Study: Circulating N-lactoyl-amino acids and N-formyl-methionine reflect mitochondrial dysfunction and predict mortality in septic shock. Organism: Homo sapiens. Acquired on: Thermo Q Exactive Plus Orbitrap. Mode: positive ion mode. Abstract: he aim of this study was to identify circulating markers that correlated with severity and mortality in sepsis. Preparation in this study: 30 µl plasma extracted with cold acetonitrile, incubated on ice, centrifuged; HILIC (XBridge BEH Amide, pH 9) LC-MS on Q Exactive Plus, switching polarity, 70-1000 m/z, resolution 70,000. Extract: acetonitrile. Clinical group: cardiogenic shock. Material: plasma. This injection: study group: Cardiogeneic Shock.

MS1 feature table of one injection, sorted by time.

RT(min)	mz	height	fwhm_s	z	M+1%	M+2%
8.02	117.074	3.1e5	5	-	-	-
8.02	100.112	2.3e5	78	-	-	-
8.02	144.113	8.1e4	14	-	-	-
8.04	175.195	1.3e5	19	-	-	-
8.04	217.053	1.0e5	9	-	-	-
8.04	235.057	9.0e4	11	-	-	-
8.04	241.064	5.4e4	9	-	-	-
8.06	70.065	4.6e5	6	-	-	-
8.06	219.083	4.5e5	11	1	7	-
8.06	145.108	1.8e5	8	-	-	-
8.06	275.038	6.8e4	24	-	-	-
8.06	114.103	5.9e4	23	-	-	-
8.06	295.078	5.4e4	11	-	-	-
8.06	297.020	4.9e4	28	-	-	-
8.08	179.090	7.5e4	14	-	-	-
8.08	371.212	6.0e4	10	-	-	-
8.08	174.088	5.4e4	17	-	-	-
8.08	218.150	4.8e4	21	-	-	-
8.10	158.092	6.0e5	15	1	7	-
8.10	177.061	3.7e5	26	1	7	-
8.10	349.230	2.2e5	10	1	12	-
8.10	213.075	1.6e5	15	-	-	-
8.10	146.092	7.8e4	15	-	-	-
8.10	74.023	7.1e4	9	-	-	-
8.10	146.980	6.4e4	268	-	-	-
8.12	246.181	8.5e5	7	1	13	-
8.12	191.139	7.4e5	12	1	9	-
8.12	70.065	5.0e5	10	1	8	-
8.12	112.087	2.7e5	15	-	-	-
8.12	85.076	1.9e5	24	-	-	-
8.12	157.108	1.1e5	11	-	-	-
8.12	129.113	7.9e4	12	-	-	-
8.12	99.067	7.4e4	370	-	-	-
8.12	173.103	7.3e4	15	-	-	-
8.12	133.092	6.5e4	9	-	-	-
8.12	73.063	5.5e4	17	-	-	-
8.14	114.055	1.4e5	45	-	-	-
8.14	252.134	1.3e5	10	-	-	-
8.14	97.076	1.1e5	50	-	-	-
8.14	98.060	9.1e4	89	-	-	-
8.14	116.074	6.6e4	33	-	-	-
8.16	183.110	1.7e5	12	-	-	-
8.16	162.125	7.9e4	11	-	-	-
8.16	175.085	6.5e4	10	-	-	-
8.16	365.188	6.1e4	9	-	-	-
8.16	485.143	5.2e4	17	-	-	-
8.19	359.164	2.8e5	14	1	13	-
8.19	207.051	2.1e5	16	-	-	-
8.19	189.167	1.7e5	14	-	-	-
8.19	147.107	1.6e5	18	-	-	-
8.19	345.148	1.2e5	16	-	-	-
8.19	147.118	1.1e5	18	-	-	-
8.19	231.069	1.0e5	21	-	-	-
8.19	116.066	6.9e4	14	-	-	-
8.19	133.092	6.8e4	27	-	-	-
8.19	142.086	6.7e4	14	-	-	-
8.19	133.102	5.7e4	32	-	-	-
8.19	175.099	5.0e4	16	-	-	-
8.21	128.071	6.5e5	9	1	8	-
8.21	99.092	5.2e5	18	1	5	-
8.21	74.096	3.6e5	11	-	-	-
8.21	98.096	3.5e5	10	1	6	7
8.21	144.138	2.8e5	10	-	-	-
8.21	100.112	2.4e5	12	-	-	-
8.21	190.157	2.1e5	11	-	-	-
8.21	116.107	1.6e5	21	-	-	-
8.21	514.096	1.1e5	25	-	-	-
8.21	101.107	7.8e4	18	-	-	-
8.21	112.076	7.6e4	21	-	-	-
8.21	527.251	7.5e4	10	-	-	-
8.21	141.139	7.4e4	10	-	-	-
8.21	337.182	5.5e4	12	-	-	-
8.23	100.076	3.1e5	25	1	9	-
8.23	311.035	1.6e5	19	-	-	-
8.23	289.053	1.6e5	20	-	-	-
8.23	85.065	1.3e5	14	-	-	-
8.23	113.107	1.3e5	12	-	-	-
8.23	117.102	1.0e5	21	-	-	-
8.23	205.092	8.0e4	14	-	-	-
8.23	130.082	6.0e4	7	-	-	-
8.23	479.123	5.6e4	15	-	-	-
8.23	293.218	5.5e4	11	-	-	-
8.23	463.161	5.3e4	18	-	-	-
8.23	499.132	4.8e4	16	-	-	-
8.25	179.128	1.1e6	10	2	12	-
8.25	129.102	5.0e5	15	1	7	-
8.25	155.079	3.2e5	33	-	-	-
8.25	185.069	1.6e5	15	-	-	-
8.25	273.080	1.4e5	23	-	-	-
8.25	171.053	8.1e4	21	-	-	-
8.25	477.150	7.8e4	16	-	-	-
8.25	134.094	7.7e4	30	-	-	-
8.25	163.132	5.9e4	18	-	-	-
8.25	375.138	5.4e4	11	-	-	-
8.25	558.060	4.8e4	11	-	-	-
8.27	357.249	8.0e5	10	1	19	-
8.27	260.197	3.2e5	10	1	16	-
8.27	144.982	1.5e5	247	-	-	-
8.27	130.091	6.3e4	11	-	-	-
8.29	144.102	2.5e5	13	-	-	-
